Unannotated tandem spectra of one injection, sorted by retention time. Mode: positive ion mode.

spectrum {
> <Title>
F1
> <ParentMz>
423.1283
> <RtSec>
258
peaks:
136.0761|20.0;
285.1133|18.6;
313.1091|18.5;
331.1199|26.0;
359.1129|30.1;
359.1496|18.3;
387.1517|25.6;
405.1214|35.2;
405.1691|40.2;
423.1284|100.0
}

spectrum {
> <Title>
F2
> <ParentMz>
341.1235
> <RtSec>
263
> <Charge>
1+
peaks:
189.0911|66.4;
203.1068|59.1;
217.0865|51.4;
231.1025|89.3;
249.1120|54.2;
259.0974|71.0;
277.1086|100.0;
295.1154|51.3;
305.1031|69.5;
323.1111|77.4
}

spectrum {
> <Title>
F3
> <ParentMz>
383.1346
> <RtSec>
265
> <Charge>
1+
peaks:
231.1015|49.2;
257.1176|41.1;
259.0970|47.0;
273.1131|68.4;
301.1081|65.1;
301.1440|41.2;
319.1191|100.0;
337.1302|64.7;
347.1143|72.2;
365.1260|93.1
}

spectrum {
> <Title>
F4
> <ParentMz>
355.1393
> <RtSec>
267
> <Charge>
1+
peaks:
189.0909|47.1;
203.1073|52.6;
217.0870|51.5;
231.1019|60.7;
245.1174|72.9;
273.1133|81.7;
291.1238|94.8;
319.1191|93.7;
337.1339|73.9;
355.1345|100.0
}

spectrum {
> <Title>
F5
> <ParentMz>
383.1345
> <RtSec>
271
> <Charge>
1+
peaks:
229.1230|50.7;
231.1019|52.2;
259.0973|48.5;
273.1129|78.0;
301.1078|77.9;
301.1443|45.9;
319.1186|100.0;
337.1303|68.7;
347.1138|74.8;
365.1266|90.2
}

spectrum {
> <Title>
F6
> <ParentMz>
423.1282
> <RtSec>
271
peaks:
313.1074|23.7;
313.1443|25.3;
331.1183|24.0;
341.1402|32.6;
359.1108|27.9;
359.1540|29.4;
387.1504|27.0;
405.1122|47.0;
405.1683|41.2;
423.1276|100.0
}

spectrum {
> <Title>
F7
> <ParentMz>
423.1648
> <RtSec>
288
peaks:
295.1335|36.2;
313.1441|51.0;
341.1396|46.7;
359.1119|37.4;
359.1516|70.7;
377.1183|40.8;
387.1470|69.4;
405.1166|37.9;
405.1628|86.2;
423.1703|100.0
}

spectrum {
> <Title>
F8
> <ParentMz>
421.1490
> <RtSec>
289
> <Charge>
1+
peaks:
86.0965|18.5;
251.1061|13.4;
311.1273|15.8;
329.1377|20.5;
339.1222|13.7;
357.1337|25.3;
375.1454|16.5;
385.1274|20.5;
403.1422|29.9;
421.1487|100.0
}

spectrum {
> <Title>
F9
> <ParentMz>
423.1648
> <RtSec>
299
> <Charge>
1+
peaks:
253.1221|65.4;
299.1282|48.6;
313.1076|48.8;
313.1448|73.2;
341.1396|60.6;
359.1082|55.6;
359.1536|84.1;
387.1486|88.3;
405.1179|70.2;
405.1629|100.0
}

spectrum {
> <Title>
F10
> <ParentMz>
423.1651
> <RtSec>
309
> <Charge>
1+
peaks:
253.1237|50.5;
313.1438|58.8;
341.1389|63.7;
359.1102|59.2;
359.1513|69.8;
369.1342|48.0;
377.1645|57.5;
387.1458|77.6;
405.1168|57.9;
405.1599|100.0
}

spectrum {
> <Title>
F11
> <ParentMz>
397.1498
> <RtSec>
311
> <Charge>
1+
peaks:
227.1069|50.8;
245.1175|49.4;
273.1129|51.4;
287.1283|75.9;
315.1230|82.4;
333.1341|100.0;
351.1453|58.4;
361.1289|88.0;
379.1408|89.6;
397.1461|87.2
}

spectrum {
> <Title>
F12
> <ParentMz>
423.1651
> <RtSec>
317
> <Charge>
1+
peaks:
239.1074|46.4;
253.1230|44.8;
313.1444|55.0;
317.1395|44.0;
341.1390|85.0;
359.1501|100.0;
369.1325|45.0;
377.1628|47.0;
387.1448|62.4;
405.1583|94.1
}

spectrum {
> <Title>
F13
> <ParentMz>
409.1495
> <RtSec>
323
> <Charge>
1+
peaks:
285.1129|23.2;
299.1287|28.1;
317.1393|20.9;
327.1234|26.9;
345.1343|42.3;
363.1453|31.8;
373.1240|26.3;
373.1712|21.3;
391.1359|45.3;
409.1461|100.0
}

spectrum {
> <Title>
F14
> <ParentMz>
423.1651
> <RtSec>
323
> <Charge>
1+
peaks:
253.1230|23.7;
299.1285|23.4;
313.1448|24.1;
341.1397|36.5;
359.1503|41.1;
369.1345|25.7;
377.1634|27.3;
387.1450|42.7;
405.1581|44.6;
423.1700|100.0
}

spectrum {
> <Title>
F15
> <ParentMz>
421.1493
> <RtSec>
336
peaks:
283.1326|13.8;
329.1391|15.4;
339.1581|14.7;
357.1326|19.1;
357.1728|18.8;
375.1422|18.2;
385.1682|17.2;
403.1324|25.3;
403.1876|20.6;
421.1472|100.0
}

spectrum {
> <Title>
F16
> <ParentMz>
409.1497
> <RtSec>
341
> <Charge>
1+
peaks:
271.1337|28.4;
299.1281|33.9;
327.1228|31.0;
327.1605|27.8;
345.1339|49.8;
363.1453|32.7;
373.1241|29.5;
373.1685|33.9;
391.1337|43.5;
409.1439|100.0
}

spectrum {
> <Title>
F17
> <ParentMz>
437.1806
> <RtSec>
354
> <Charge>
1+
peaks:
109.0652|47.4;
267.1389|50.2;
295.1333|46.1;
313.1445|62.5;
327.1601|68.6;
345.1337|48.4;
355.1553|93.1;
373.1683|93.4;
401.1600|86.8;
419.1769|100.0
}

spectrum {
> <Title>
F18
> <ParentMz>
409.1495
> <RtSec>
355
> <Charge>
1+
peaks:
271.1344|57.2;
299.1301|59.8;
327.1259|64.4;
327.1572|65.9;
345.1353|87.8;
345.1728|80.3;
363.1458|61.5;
373.1682|100.0;
391.1411|85.9;
391.1850|79.8
}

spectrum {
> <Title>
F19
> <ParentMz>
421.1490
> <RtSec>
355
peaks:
283.1336|14.0;
311.1647|15.5;
339.1581|13.4;
357.1348|18.1;
357.1710|23.7;
375.1379|14.4;
385.1688|21.8;
403.1319|27.3;
403.1866|18.5;
421.1473|100.0
}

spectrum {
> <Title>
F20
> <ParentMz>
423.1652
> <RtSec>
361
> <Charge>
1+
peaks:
215.1071|24.5;
299.1274|25.6;
313.1446|26.6;
341.1388|30.1;
341.1765|23.8;
359.1492|43.9;
377.1618|27.4;
387.1404|32.9;
405.1532|47.8;
423.1628|100.0
}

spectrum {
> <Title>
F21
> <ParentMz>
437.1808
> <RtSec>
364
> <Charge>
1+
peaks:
267.1383|60.3;
295.1334|59.0;
309.1495|65.2;
313.1445|63.7;
327.1601|60.1;
331.1550|60.8;
355.1548|66.8;
373.1662|100.0;
401.1602|82.5;
419.1739|93.2
}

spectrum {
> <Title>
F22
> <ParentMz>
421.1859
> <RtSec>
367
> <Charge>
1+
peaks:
283.1340|22.7;
297.1495|25.7;
311.1649|25.0;
339.1596|28.5;
357.1709|49.8;
375.1863|24.7;
385.1668|27.6;
403.1385|36.5;
403.1841|40.0;
421.1894|100.0
}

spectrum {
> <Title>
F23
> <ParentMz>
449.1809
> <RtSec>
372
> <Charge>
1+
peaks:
86.0967|14.3;
147.0808|12.6;
199.1119|12.8;
339.1588|20.3;
367.1548|15.4;
371.1497|16.4;
385.1660|21.3;
413.1579|12.9;
431.1696|29.2;
449.1874|100.0
}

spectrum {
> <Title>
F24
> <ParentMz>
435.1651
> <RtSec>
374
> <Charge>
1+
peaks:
311.1272|12.3;
325.1441|15.2;
343.1543|12.1;
353.1766|13.3;
371.1463|19.8;
389.1569|18.5;
399.1436|12.8;
417.1478|27.3;
417.1981|12.5;
435.1624|100.0
}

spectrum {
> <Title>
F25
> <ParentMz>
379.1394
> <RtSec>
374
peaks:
269.1544|26.3;
297.1493|34.1;
315.1238|28.4;
315.1602|48.3;
333.1342|26.9;
333.1704|28.9;
343.1545|37.8;
361.1277|36.3;
361.1662|53.0;
379.1366|100.0
}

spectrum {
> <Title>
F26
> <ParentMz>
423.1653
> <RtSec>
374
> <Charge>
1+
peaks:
295.1336|19.3;
313.1437|28.9;
317.1389|20.9;
341.1751|21.8;
359.1496|31.1;
377.1588|25.8;
387.1404|23.6;
387.1874|21.5;
405.1497|30.8;
423.1619|100.0
}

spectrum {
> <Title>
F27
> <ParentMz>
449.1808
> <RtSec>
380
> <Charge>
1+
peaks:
83.0494|13.5;
107.0855|13.2;
109.0649|13.3;
339.1592|13.3;
343.1567|13.1;
385.1647|23.7;
403.1772|14.4;
413.1607|17.5;
431.1673|26.2;
449.1850|100.0
}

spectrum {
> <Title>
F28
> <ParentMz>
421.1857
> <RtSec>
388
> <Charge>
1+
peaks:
90.0551|100.0;
269.1544|45.2;
297.1494|43.6;
311.1645|56.7;
339.1596|60.3;
340.2475|41.6;
357.1708|79.7;
375.1833|43.8;
385.1685|50.5;
403.1779|92.7
}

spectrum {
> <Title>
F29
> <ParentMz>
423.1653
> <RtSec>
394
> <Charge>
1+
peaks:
161.0965|58.1;
211.1125|57.0;
241.1226|56.9;
313.1443|84.4;
341.1762|74.9;
359.1492|100.0;
359.1859|80.5;
387.1844|76.0;
405.1461|82.5;
405.1937|55.5
}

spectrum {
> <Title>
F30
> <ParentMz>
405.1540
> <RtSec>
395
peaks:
267.1387|10.4;
295.1694|8.8;
313.1440|12.0;
341.1389|11.5;
341.1720|12.7;
359.1470|12.5;
369.1725|13.6;
387.1371|14.9;
387.1851|19.7;
405.1529|100.0
}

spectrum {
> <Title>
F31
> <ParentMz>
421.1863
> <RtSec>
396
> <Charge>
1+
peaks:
113.0349|49.2;
133.1013|50.2;
297.1487|57.4;
308.9590|56.6;
311.1646|58.1;
339.1597|76.9;
357.1707|85.2;
375.1837|50.3;
385.1652|57.2;
403.1793|100.0
}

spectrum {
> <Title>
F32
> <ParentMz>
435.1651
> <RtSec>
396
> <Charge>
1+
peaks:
157.1014|59.2;
269.1550|55.2;
325.1432|61.1;
353.1756|81.1;
371.1488|55.8;
371.1888|89.3;
389.1601|56.8;
399.1852|69.6;
417.1539|82.3;
417.2000|100.0
}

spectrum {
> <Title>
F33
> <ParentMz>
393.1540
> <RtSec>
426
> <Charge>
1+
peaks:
261.1102|8.4;
311.1645|10.4;
315.1595|8.6;
329.1381|9.7;
329.1755|16.6;
347.1483|9.3;
357.1705|11.6;
375.1419|13.5;
375.1819|17.8;
393.1523|100.0
}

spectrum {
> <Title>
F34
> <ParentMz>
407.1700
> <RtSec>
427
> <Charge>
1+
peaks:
107.0856|11.5;
261.1112|15.5;
325.1794|11.7;
329.1381|10.0;
343.1558|13.8;
343.1871|12.1;
371.1476|12.4;
389.1548|15.3;
389.2033|11.6;
407.1671|100.0
}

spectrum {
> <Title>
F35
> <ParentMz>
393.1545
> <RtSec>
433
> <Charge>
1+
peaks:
269.1536|14.2;
301.1438|13.8;
311.1643|19.4;
329.1385|11.5;
329.1752|20.8;
347.1855|12.5;
357.1703|11.9;
375.1378|15.5;
375.1825|26.6;
393.1526|100.0
}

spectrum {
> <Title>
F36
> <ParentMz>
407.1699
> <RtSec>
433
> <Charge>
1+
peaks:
168.9512|12.0;
261.1099|16.4;
315.1601|8.1;
325.1435|8.8;
343.1530|12.3;
343.1906|10.0;
371.1451|9.5;
371.1887|10.7;
389.1564|13.3;
407.1671|100.0
}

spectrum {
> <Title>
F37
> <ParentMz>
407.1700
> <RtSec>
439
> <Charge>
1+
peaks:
107.0853|6.4;
261.1097|12.2;
269.1533|6.3;
315.1586|7.0;
343.1525|8.2;
343.1846|8.1;
361.1632|8.3;
389.1563|13.4;
389.2021|9.3;
407.1671|100.0
}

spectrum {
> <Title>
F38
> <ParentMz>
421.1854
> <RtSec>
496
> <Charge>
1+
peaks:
93.0698|11.4;
105.0701|11.4;
107.0859|15.7;
119.0858|12.4;
133.1014|10.5;
135.0804|11.4;
261.1107|18.2;
385.1645|11.1;
403.1720|12.7;
421.1803|100.0
}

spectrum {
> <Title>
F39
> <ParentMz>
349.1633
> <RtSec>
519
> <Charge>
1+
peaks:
119.0856|9.0;
235.0943|12.1;
285.1851|11.5;
303.1599|7.6;
303.1962|7.3;
305.1721|7.9;
313.1799|8.2;
331.1532|11.2;
331.1913|13.8;
349.1628|100.0
}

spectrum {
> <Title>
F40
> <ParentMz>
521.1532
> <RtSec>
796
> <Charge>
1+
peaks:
260.1057|16.0;
261.1112|23.8;
275.1261|19.5;
385.1798|22.8;
434.1550|18.4;
452.1678|56.2;
457.1741|89.2;
474.1808|20.2;
475.1847|100.0;
480.1903|17.9
}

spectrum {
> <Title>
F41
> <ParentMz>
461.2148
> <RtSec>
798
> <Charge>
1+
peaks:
248.9011|2.9;
266.9112|3.2;
277.0059|3.0;
379.1607|6.5;
397.1738|6.1;
415.1832|81.6;
433.1939|100.0;
438.2016|4.7;
451.2037|15.3;
456.2093|5.6
}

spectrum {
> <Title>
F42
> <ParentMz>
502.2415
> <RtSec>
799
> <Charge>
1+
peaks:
277.0051|1.8;
379.1593|5.3;
397.1715|5.0;
415.1830|53.7;
433.1937|100.0;
438.1994|4.6;
451.2040|15.9;
456.2097|9.3
}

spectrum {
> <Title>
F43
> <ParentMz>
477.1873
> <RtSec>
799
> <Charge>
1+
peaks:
393.1133|9.3;
407.1176|10.1;
409.1133|19.7;
411.1279|52.7;
413.1436|14.3;
431.1549|88.9;
436.1627|16.1;
449.1660|100.0;
454.1719|95.3;
472.1824|27.8
}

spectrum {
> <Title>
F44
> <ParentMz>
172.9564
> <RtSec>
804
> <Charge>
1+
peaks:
90.9034|7.3;
97.0078|3.7;
99.0034|13.1;
122.0194|65.7;
131.9298|5.0;
132.0038|15.0;
145.0356|2.2;
149.9406|22.1;
150.0144|100.0;
167.9512|2.6
}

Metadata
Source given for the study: environmental samples
MS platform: Q Exactive
Preparation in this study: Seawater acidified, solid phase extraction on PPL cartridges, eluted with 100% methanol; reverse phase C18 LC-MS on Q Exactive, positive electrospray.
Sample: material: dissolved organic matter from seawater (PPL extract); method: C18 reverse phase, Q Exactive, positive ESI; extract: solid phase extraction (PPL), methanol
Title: Lab ETNP 2017 and 2018
